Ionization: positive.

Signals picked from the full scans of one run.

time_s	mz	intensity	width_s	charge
164	531.171	1.4e1	3	-
164	171.031	2.3e1	3	-
164	331.203	1.7e1	5	-
164	185.994	1.2e1	4	-
165	246.153	4.4e1	2	-
165	158.085	2.9e1	6	-
165	158.005	1.8e1	16	-
165	352.182	1.0e1	3	-
166	308.097	5.1e1	2	-
166	128.957	3.0e1	5	-
166	166.086	1.0e1	3	-
167	243.143	3.6e1	3	-
167	516.231	3.6e1	6	1
167	158.089	2.1e1	5	-
168	155.006	2.2e1	4	-
170	132.103	3.8e1	3	-
170	231.973	1.0e1	4	-
171	254.092	1.7e1	7	-
171	114.074	1.0e1	16	-
172	189.127	4.7e1	2	-
172	155.009	2.4e1	4	-
173	158.007	1.7e1	15	-
173	102.017	1.1e1	6	-
174	111.024	1.5e1	4	-
174	186.962	1.9e1	7	-
175	342.218	5.8e1	4	-
176	319.144	5.5e1	3	-
176	314.192	2.6e1	4	-
176	135.106	4.2e1	3	-
176	335.114	3.5e1	5	-
176	229.163	3.0e1	3	-
177	128.955	2.7e1	4	-
178	111.978	1.0e1	7	-
179	235.067	2.8e1	3	1
179	186.964	1.6e1	2	-
179	100.509	1.0e1	3	-
180	374.311	4.3e1	3	-
180	155.000	2.5e1	7	-
180	289.134	1.0e1	5	-
180	102.094	1.8e1	9	-
